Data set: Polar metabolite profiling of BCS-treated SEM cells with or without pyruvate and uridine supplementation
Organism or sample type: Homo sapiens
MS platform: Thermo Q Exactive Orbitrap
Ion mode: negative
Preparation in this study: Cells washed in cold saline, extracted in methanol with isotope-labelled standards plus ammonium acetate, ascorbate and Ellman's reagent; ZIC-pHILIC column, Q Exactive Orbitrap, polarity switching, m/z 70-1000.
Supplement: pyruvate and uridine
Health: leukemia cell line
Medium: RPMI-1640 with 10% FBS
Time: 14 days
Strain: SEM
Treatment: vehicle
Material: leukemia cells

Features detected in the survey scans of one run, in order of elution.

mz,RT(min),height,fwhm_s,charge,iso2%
579.028,13.10,2.2e5,11,-,-
417.871,13.10,1.6e5,21,-,-
164.895,13.10,1.5e5,33,-,-
391.032,13.10,7.0e4,12,-,-
421.872,13.12,4.3e5,20,-,-
239.871,13.12,2.9e5,26,-,-
423.874,13.12,1.5e5,20,-,-
495.848,13.12,8.8e4,28,-,-
349.041,13.13,3.7e5,16,1,-
156.895,13.13,2.0e5,33,-,-
161.894,13.13,1.4e5,28,-,-
501.851,13.13,1.0e5,23,-,-
318.848,13.13,8.9e4,24,-,-
240.871,13.15,7.5e5,26,-,-
242.873,13.15,2.8e5,28,-,-
189.004,13.16,1.3e6,12,1,-
111.009,13.16,6.2e5,29,-,-
238.870,13.16,5.5e5,26,-,-
237.871,13.16,4.9e5,28,-,-
234.872,13.16,4.5e5,28,-,-
236.870,13.16,2.8e5,28,-,-
386.929,13.18,8.4e4,11,-,-
208.976,13.18,6.8e4,12,-,-
347.026,13.21,5.5e5,14,1,-
187.966,13.23,8.0e4,14,-,-
198.954,13.23,7.9e4,295,-,-
316.847,13.23,7.0e4,26,-,-
497.971,13.26,1.0e5,17,-,-
112.988,13.31,2.8e5,15,-,-
215.997,13.34,9.1e4,16,-,-
112.988,13.41,2.1e5,9,-,-
136.964,13.44,1.5e5,16,-,-
337.041,13.44,7.6e4,11,-,-
127.004,13.47,7.6e5,19,-,-
231.947,13.54,6.6e4,14,-,-
147.030,13.57,6.7e5,138,1,4
117.019,13.57,5.4e5,119,-,-
112.988,13.67,2.1e5,14,-,-
715.945,13.67,8.8e4,25,-,-
345.058,13.69,1.4e5,10,1,-
153.112,13.70,1.3e5,19,-,-
185.112,13.70,1.0e5,328,-,-
75.009,13.75,5.1e5,152,-,-
424.036,13.75,1.4e5,9,1,-
367.052,13.75,1.4e5,48,-,-
342.044,13.77,6.4e5,11,1,2
240.051,13.78,6.8e5,8,1,-
447.942,13.78,2.3e5,9,1,-
663.116,13.78,1.8e5,8,1,-
364.027,13.78,1.4e5,14,1,-
159.527,13.78,1.4e5,9,-,-
445.941,13.78,1.4e5,9,-,-
289.019,13.78,9.8e4,9,-,-
358.019,13.78,6.9e4,12,1,-
146.046,13.78,6.4e4,23,-,-
538.934,13.80,1.1e5,19,-,-
446.943,13.80,9.4e4,9,-,-
685.099,13.80,8.3e4,9,1,-
216.051,13.80,1.9e5,11,-,-
444.942,13.80,1.3e5,10,-,-
502.013,13.80,1.1e5,9,1,-
441.943,13.82,1.1e5,9,1,58
449.944,13.82,7.8e4,10,-,-
516.966,13.83,3.5e5,17,1,-
229.976,13.83,3.3e5,88,-,-
137.036,13.88,9.2e4,324,-,-
112.988,13.96,1.7e5,9,-,-
111.009,13.98,5.3e5,8,-,-
185.155,13.98,1.1e5,328,-,-
149.010,13.98,9.3e4,327,-,-
152.035,14.11,7.2e4,323,-,-
178.060,14.14,9.4e4,22,-,-
347.026,14.16,7.8e5,17,1,3
195.086,14.16,2.5e5,22,-,-
319.013,14.16,7.3e4,25,-,-
235.079,14.21,8.1e4,22,-,-
183.113,14.21,1.2e6,20,-,-
131.082,14.21,4.8e5,18,-,-
138.093,14.21,1.7e5,20,-,-
163.062,14.21,8.4e4,329,-,-
369.198,14.23,1.1e5,14,-,-
556.974,14.23,8.2e4,15,-,-
205.094,14.24,1.3e5,20,-,-
379.206,14.26,1.1e5,14,-,-
442.932,14.42,2.4e5,17,1,-
116.928,14.44,4.0e5,42,-,-
272.883,14.47,1.4e5,40,-,-
194.906,14.50,5.1e5,47,-,-
112.988,14.50,1.7e5,6,-,-
254.981,14.57,4.9e5,12,1,4
371.462,14.59,1.1e5,13,-,-
112.988,14.60,2.0e5,9,-,-
721.964,14.63,7.4e4,17,-,-
111.009,14.65,5.2e5,56,-,-
195.906,14.65,8.1e4,40,-,-
519.049,14.75,1.5e5,14,1,11
213.999,14.78,5.3e5,119,-,-
112.988,14.78,1.7e5,14,-,-
170.009,14.78,1.1e5,124,-,-
166.054,15.01,1.9e5,463,-,-
112.988,15.01,1.4e5,5,-,-
356.026,15.09,7.8e4,12,1,-
254.981,15.09,9.4e4,14,-,-
381.970,15.09,8.0e4,17,-,-
112.988,15.17,1.6e5,9,-,-
117.019,15.20,5.5e5,9,-,-
390.031,15.22,7.6e4,15,-,-
238.892,15.27,1.3e5,14,-,-
117.019,15.27,5.2e5,6,-,-
163.113,15.27,6.8e4,322,-,-
411.018,15.29,1.5e5,22,-,-
411.005,15.29,1.2e5,14,-,-
397.965,15.30,7.0e4,20,-,-
388.952,15.30,6.9e4,16,-,-
135.030,15.32,8.1e5,5,-,-
378.988,15.32,3.9e5,17,1,-
432.942,15.32,3.3e5,17,-,-
167.976,15.32,3.0e5,17,1,-
410.988,15.32,1.7e5,11,-,-
414.959,15.34,7.5e4,17,-,-
168.984,15.35,2.8e5,18,-,-
212.973,15.35,2.6e5,15,-,-
366.970,15.35,2.0e5,18,1,-
322.980,15.35,1.8e5,18,-,-
822.931,15.35,1.7e5,9,1,-
112.988,15.35,1.7e5,11,-,-
510.885,15.35,8.2e4,17,1,-
166.040,15.35,8.2e4,329,-,-
102.742,15.35,6.6e4,17,-,-
116.035,15.38,9.3e4,323,-,-
426.955,15.40,6.2e5,3,1,-
454.924,15.40,1.4e5,18,-,-
258.921,15.40,1.1e5,243,-,-
135.945,15.40,1.0e5,275,-,-
169.087,15.40,9.8e4,326,-,-
93.019,15.40,7.0e4,51,-,-
127.004,15.43,2.5e5,148,-,-
112.988,15.43,1.9e5,5,-,-
117.019,15.56,5.1e5,17,-,-
444.947,15.56,9.8e4,15,1,-
141.002,15.63,2.2e5,17,-,-
184.991,15.63,7.4e4,16,-,-
335.008,15.65,6.8e4,17,-,-
112.988,15.66,1.4e5,6,-,-
199.098,15.71,6.9e4,321,-,-
111.009,15.84,4.9e5,11,1,-
389.475,15.86,7.9e4,21,-,-
135.030,15.87,9.5e5,148,-,-
147.030,15.87,5.2e5,71,-,-
271.987,15.87,1.3e5,13,1,-
406.903,15.87,1.2e5,151,-,-
109.041,15.87,8.4e4,330,-,-
779.962,15.89,9.1e4,22,1,22
232.925,16.02,9.5e4,106,-,-
363.977,16.15,4.3e5,18,1,5
328.925,16.23,1.6e5,166,-,-
154.947,16.33,1.7e5,227,-,-
172.958,16.36,5.3e5,231,-,-
111.009,16.44,5.3e5,31,-,-
117.019,16.44,5.1e5,9,-,-
112.988,16.46,1.3e5,8,-,-
156.943,16.49,6.6e4,148,-,-
334.003,16.54,2.6e5,16,1,-
147.030,16.57,4.6e5,23,-,-
112.988,16.59,1.3e5,6,-,-
117.019,16.67,4.8e5,25,-,-
111.009,16.72,4.8e5,17,-,-
425.971,16.74,1.7e5,17,1,-
401.960,16.75,1.8e5,14,1,9
158.976,16.75,8.0e4,16,-,-
129.092,16.85,2.7e5,45,-,-
112.988,16.85,1.5e5,11,-,-
112.988,16.98,1.2e5,6,-,-
90.971,16.98,8.4e4,312,-,-
128.035,17.06,3.5e5,75,-,-
250.948,17.11,1.3e5,137,-,-
117.019,17.14,4.9e5,20,-,-
93.019,17.14,6.7e4,37,-,-
154.960,17.19,6.9e4,123,-,-
112.988,17.29,1.1e5,8,-,-
314.886,17.29,7.5e4,120,-,-
100.040,17.35,6.9e4,326,-,-
117.019,17.37,4.9e5,8,-,-
91.022,17.45,1.6e6,6,-,-
112.988,17.45,1.3e5,5,-,-
254.919,17.48,7.7e4,98,-,-
306.985,17.52,2.5e5,41,-,-
89.024,17.53,7.1e5,142,-,-
117.019,17.55,5.0e5,9,-,-
303.974,17.55,1.0e5,24,-,-
350.975,17.57,1.3e5,29,1,-
259.984,17.57,9.0e4,32,-,-
172.970,17.61,9.9e4,128,-,-
204.913,17.61,7.8e4,60,-,-
94.993,17.66,2.3e5,112,-,-
310.878,17.68,6.4e4,19,-,-
244.906,17.68,8.8e4,30,-,-
128.035,17.74,3.4e5,20,-,-
117.019,17.76,5.4e5,61,1,-
111.009,17.76,4.8e5,127,-,-
112.988,17.76,1.4e5,8,-,-
229.976,17.76,9.0e4,7,-,-
134.046,17.76,6.8e4,236,-,-
279.233,17.79,6.5e4,5,-,-
438.929,17.84,2.2e5,10,1,-
416.946,17.84,1.5e5,12,-,-
372.957,17.84,7.8e4,9,-,-
122.962,17.84,7.4e4,6,-,-
93.019,17.84,6.5e4,10,-,-
124.001,17.86,1.9e5,7,-,-
266.929,17.86,1.5e5,6,-,-
227.966,17.86,1.3e5,6,-,-
93.001,17.86,8.9e4,327,-,-
426.955,17.86,7.6e4,7,-,-
120.972,17.86,7.6e4,57,-,-
260.952,17.89,1.5e5,9,-,-
163.014,17.89,1.1e5,4,-,-
200.957,17.89,8.6e4,12,-,-
114.020,17.89,8.1e4,324,-,-
123.003,17.89,7.9e4,7,-,-
162.952,17.91,2.6e5,9,-,-
232.925,17.91,8.3e4,7,-,-
188.930,17.94,2.5e5,18,-,-
354.860,17.94,2.3e5,14,-,-
140.934,17.94,2.1e5,22,-,-
122.963,17.94,1.8e5,7,-,-
129.030,17.94,1.4e5,336,-,-
162.969,17.94,1.2e5,6,-,-
720.768,17.94,1.2e5,4,-,-
244.906,17.94,8.9e4,6,-,-
400.825,17.96,1.0e5,7,-,-
458.827,17.96,3.4e5,19,-,-
162.953,17.96,3.4e5,12,-,-
228.941,17.96,3.2e5,29,-,-
294.919,17.96,2.3e5,12,-,-
188.947,17.96,2.0e5,10,-,-
498.818,17.96,1.8e5,16,-,-
284.958,17.96,1.2e5,18,-,-
163.994,17.96,1.1e5,7,-,-
70.313,17.96,1.0e5,6,-,-
375.870,17.96,7.3e4,7,-,-
246.898,17.99,8.7e5,25,-,-
402.884,17.99,6.2e5,25,-,-
162.966,17.99,3.3e5,31,-,-
124.001,17.99,2.1e5,7,-,-
400.890,17.99,1.9e5,6,-,-
246.942,17.99,1.8e5,12,-,-
694.761,17.99,1.7e5,3,-,-
103.413,17.99,1.7e5,10,-,-
87.973,17.99,9.6e4,16,-,-
375.922,17.99,9.3e4,13,-,-
73.978,17.99,8.9e4,6,-,-
282.940,17.99,8.0e4,12,-,-
93.861,17.99,6.7e4,9,-,-
673.799,18.00,2.6e5,19,-,-
294.931,18.00,1.5e5,25,-,-
228.951,18.00,1.2e5,26,-,-
621.315,18.00,7.2e4,4,-,-
482.871,18.01,1.5e6,22,-,-
144.975,18.01,1.2e6,32,-,-
286.890,18.01,7.6e5,19,-,-
522.863,18.01,7.4e5,21,-,-
802.740,18.01,6.7e5,19,-,-
739.261,18.01,6.1e5,22,-,-
352.862,18.01,5.8e5,21,-,-
683.443,18.01,4.3e5,20,-,-
653.798,18.01,4.1e5,20,-,-
269.928,18.01,3.5e5,25,-,-
248.895,18.01,3.0e5,22,-,-
288.887,18.01,2.8e5,15,-,-
182.923,18.01,2.8e5,19,-,-
84.991,18.01,1.6e5,6,-,-
661.775,18.01,1.4e5,13,-,-
390.922,18.01,1.3e5,5,-,-
386.881,18.01,1.1e5,18,-,-
115.003,18.01,1.1e5,6,-,-
564.792,18.01,1.0e5,15,-,-
458.909,18.01,9.9e4,7,-,-
281.248,18.01,9.5e4,3,-,-
116.962,18.01,9.4e4,13,-,-
293.920,18.01,9.3e4,7,-,-
85.751,18.01,7.0e4,6,-,-
237.124,18.01,6.8e4,7,-,-
392.855,18.03,4.9e5,19,-,-
334.929,18.03,1.7e5,25,-,-
440.911,18.03,9.9e4,25,-,-
368.384,18.03,1.4e6,20,-,-
348.387,18.03,1.4e6,25,-,-
579.811,18.03,1.3e6,22,1,-
256.927,18.03,1.2e6,26,-,-
190.955,18.03,9.8e5,28,-,-
526.828,18.03,8.0e5,19,1,-
180.926,18.03,7.9e5,28,-,-
484.850,18.03,5.5e5,24,-,-
895.373,18.03,5.4e5,15,-,-
792.746,18.03,4.6e5,16,-,-
400.841,18.03,3.8e5,25,-,-
400.846,18.03,3.4e5,22,-,-
244.963,18.03,3.0e5,11,-,-
188.931,18.03,2.9e5,9,-,-
334.875,18.03,2.9e5,26,-,-
176.976,18.03,2.6e5,31,-,-
580.313,18.03,2.5e5,16,2,-
951.193,18.03,2.5e5,12,-,-
620.815,18.03,2.4e5,18,-,-
394.852,18.03,1.8e5,16,-,-
70.312,18.03,1.4e5,15,-,-
76.200,18.03,1.2e5,7,-,-
335.398,18.03,1.1e5,13,-,-
338.931,18.03,1.0e5,12,-,-
481.887,18.03,1.0e5,9,-,-
352.945,18.03,8.6e4,16,-,-
500.815,18.03,7.9e4,6,-,-
362.891,18.05,7.2e5,26,-,-
295.405,18.05,2.8e5,22,-,-
228.908,18.05,1.8e5,24,-,-
228.955,18.05,1.5e5,31,-,-
694.805,18.05,1.1e5,19,-,-
641.778,18.05,8.8e4,12,-,-
758.759,18.06,1.5e6,19,-,-
314.900,18.06,1.3e6,23,-,-
202.953,18.06,1.3e6,29,-,-
441.864,18.06,1.1e6,24,-,-
480.852,18.06,7.2e5,22,-,-
442.865,18.06,6.5e5,23,-,-
277.925,18.06,6.0e5,23,-,-
983.677,18.06,5.6e5,18,-,-
560.317,18.06,5.5e5,20,-,-
666.783,18.06,5.4e5,20,-,-
826.733,18.06,5.2e5,22,-,-
588.836,18.06,4.9e5,22,-,-
134.973,18.06,2.7e5,28,-,-
628.830,18.06,2.4e5,13,-,-
832.745,18.06,2.3e5,9,-,-
229.021,18.06,1.9e5,19,-,-
754.422,18.06,1.9e5,13,-,-
242.948,18.06,1.8e5,3,-,-
574.821,18.06,1.7e5,20,-,-
388.887,18.06,1.7e5,6,-,-
365.993,18.06,1.6e5,15,-,-
218.968,18.06,1.6e5,15,-,-
73.978,18.06,1.5e5,9,-,-
483.874,18.06,1.4e5,16,-,-
315.402,18.06,1.4e5,18,-,-
417.902,18.06,1.3e5,18,-,-
101.989,18.06,1.3e5,10,-,-
363.886,18.06,1.3e5,20,-,-
866.728,18.06,1.2e5,7,-,-
189.008,18.06,1.2e5,18,-,-
401.080,18.06,1.1e5,18,-,-
392.938,18.06,9.2e4,6,-,-
402.372,18.06,8.4e4,7,-,-
83.726,18.06,8.0e4,22,-,-
387.879,18.06,7.8e4,6,-,-
84.309,18.06,7.6e4,12,-,-
350.929,18.06,7.5e4,15,-,-
661.451,18.06,6.5e4,6,-,-
613.802,18.08,1.0e6,22,-,-
696.774,18.08,2.8e5,19,-,-
294.869,18.08,2.1e5,25,-,-
646.791,18.08,1.8e5,8,-,-
294.938,18.08,1.7e5,28,-,-
440.924,18.08,1.2e5,26,-,-
440.797,18.08,1.2e5,23,-,-
230.936,18.08,1.0e6,27,-,-
82.975,18.08,9.1e5,28,-,-
970.688,18.08,7.1e5,20,1,-
719.266,18.08,6.5e5,19,2,-
468.855,18.08,6.0e5,20,-,-
838.062,18.08,5.8e5,19,-,-
792.245,18.08,5.3e5,19,-,-
845.230,18.08,5.1e5,13,2,-
99.006,18.08,4.6e5,20,-,-
156.955,18.08,2.5e5,20,-,-
779.763,18.08,2.2e5,18,-,-
82.973,18.08,1.9e5,26,-,-
377.910,18.08,1.8e5,19,-,-
311.939,18.08,1.5e5,16,-,-
100.001,18.08,1.5e5,16,-,-
293.919,18.08,1.1e5,7,-,-
100.219,18.08,1.1e5,19,-,-
73.727,18.08,1.1e5,25,-,-
369.385,18.08,9.0e4,14,-,-
683.777,18.10,1.6e5,13,3,-
897.708,18.11,1.5e6,19,1,-
877.713,18.11,1.5e6,20,1,-
80.012,18.11,1.4e6,35,-,-
453.850,18.11,1.3e6,21,-,-
96.988,18.11,1.2e6,34,-,-
908.711,18.11,1.1e6,20,-,-
296.920,18.11,1.1e6,20,-,-
950.693,18.11,7.8e5,16,1,-
767.418,18.11,7.4e5,18,-,-
686.280,18.11,6.1e5,20,2,-
666.282,18.11,6.1e5,19,-,-
633.297,18.11,6.1e5,20,2,-
873.383,18.11,5.8e5,22,-,-
772.249,18.11,5.7e5,22,-,-
825.231,18.11,4.7e5,20,-,-
91.639,18.11,4.7e5,20,-,-
